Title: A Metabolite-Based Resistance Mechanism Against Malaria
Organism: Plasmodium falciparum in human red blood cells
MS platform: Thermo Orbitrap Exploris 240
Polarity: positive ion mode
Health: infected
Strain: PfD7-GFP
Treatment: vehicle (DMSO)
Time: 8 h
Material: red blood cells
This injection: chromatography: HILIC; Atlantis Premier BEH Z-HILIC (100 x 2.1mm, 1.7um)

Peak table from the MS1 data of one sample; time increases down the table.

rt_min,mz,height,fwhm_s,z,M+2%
12.31,683.089,1.4e5,7,2,-
12.31,757.251,1.2e5,6,-,-
12.31,287.080,1.0e5,27,-,-
12.31,542.067,7.5e4,6,-,-
12.31,168.069,7.3e4,7,-,-
12.31,692.075,7.0e4,5,2,-
12.32,306.129,4.0e5,6,1,-
12.32,239.106,3.1e5,7,-,-
12.32,657.874,1.7e5,8,-,-
12.32,763.032,1.5e5,4,1,-
12.32,256.175,1.2e5,355,-,-
12.32,425.196,1.2e5,9,-,-
12.32,843.556,9.4e4,8,-,-
12.32,656.882,8.9e4,15,-,-
12.32,247.093,8.7e4,6,-,-
12.34,841.556,3.0e5,6,-,-
12.34,841.612,1.9e5,7,-,-
12.34,757.401,1.4e5,11,-,-
12.34,438.378,7.1e4,218,-,-
12.35,891.000,2.2e5,10,-,-
12.35,253.082,1.3e5,9,-,-
12.35,136.062,1.3e5,223,-,-
12.35,844.496,1.1e5,6,-,-
12.35,205.082,1.0e5,6,-,-
12.35,274.187,9.1e4,5,-,-
12.35,234.087,8.6e4,9,-,-
12.35,890.351,7.0e4,6,-,-
12.37,360.224,1.4e5,10,-,-
12.37,298.151,1.1e5,12,-,-
12.37,759.502,7.3e4,5,-,-
12.38,205.154,2.1e5,6,-,-
12.38,522.202,1.5e5,6,1,-
12.38,263.052,1.3e5,16,-,-
12.40,843.833,7.5e4,11,-,-
12.41,621.855,1.1e5,16,2,-
12.43,278.080,4.5e5,7,1,-
12.49,74.098,1.0e5,5,-,-
12.51,889.703,7.0e4,5,-,-
12.52,371.036,7.2e4,21,-,-
12.58,194.117,3.4e5,10,-,-
12.58,240.180,1.5e5,44,1,-
12.58,274.103,1.1e5,7,-,-
12.58,843.498,6.7e4,10,-,-
12.60,227.114,6.8e4,7,-,-
12.65,360.224,1.2e5,7,1,-
12.68,194.117,3.5e5,4,-,-
12.68,298.101,1.2e5,7,-,-
12.68,799.370,8.1e4,19,-,-
12.69,191.066,2.1e5,7,-,-
12.69,103.123,8.5e4,43,-,-
12.71,74.098,1.3e5,13,-,-
12.72,194.117,3.4e5,10,-,-
12.74,757.302,1.4e5,8,-,-
12.74,725.902,7.9e4,28,-,-
12.74,723.240,6.8e4,9,-,-
12.75,797.475,8.5e4,6,-,-
12.79,213.090,9.9e4,7,-,-
12.79,840.553,6.8e4,9,-,-
12.80,243.157,1.4e5,11,2,-
12.80,843.555,1.0e5,20,-,-
12.80,843.667,8.8e4,7,-,-
12.80,263.087,8.3e4,11,-,-
12.80,757.502,8.2e4,8,-,-
12.82,725.401,9.8e4,20,-,-
12.83,893.116,8.2e4,18,-,-
12.85,757.602,1.1e5,8,-,-
12.85,843.946,1.0e5,7,-,-
12.88,74.095,1.3e5,10,-,-
12.88,219.134,9.2e4,6,-,-
12.88,843.889,6.9e4,9,-,-
12.89,843.443,8.5e4,9,3,-
12.93,838.888,7.9e4,8,-,-
12.94,203.223,1.6e5,6,-,-
12.94,129.138,9.4e4,12,-,-
12.94,759.702,8.8e4,12,-,-
12.94,797.529,8.0e4,10,-,-
12.94,843.333,7.9e4,8,-,-
12.94,498.255,7.2e4,7,-,-
12.96,890.646,4.7e5,18,-,-
12.96,890.410,1.0e5,8,-,-
12.96,840.276,7.7e4,22,-,-
12.97,721.335,7.9e4,10,-,-
12.99,142.026,4.8e5,30,-,-
12.99,461.271,2.8e5,7,1,-
12.99,796.895,2.6e5,7,-,-
12.99,757.100,1.3e5,15,-,-
12.99,260.053,1.2e5,6,-,-
12.99,799.476,1.1e5,15,-,-
12.99,344.065,1.1e5,7,-,-
12.99,757.552,1.1e5,18,-,-
12.99,843.611,1.1e5,24,-,-
12.99,759.452,9.2e4,14,-,-
12.99,896.350,8.7e4,35,-,-
13.00,890.941,4.3e5,10,-,-
13.00,890.824,4.2e5,29,-,-
13.00,841.556,4.1e5,5,1,-
13.00,495.101,2.7e5,7,1,-
13.00,614.347,2.0e5,21,3,-
13.00,100.112,1.8e5,363,-,-
13.00,799.527,1.0e5,16,-,-
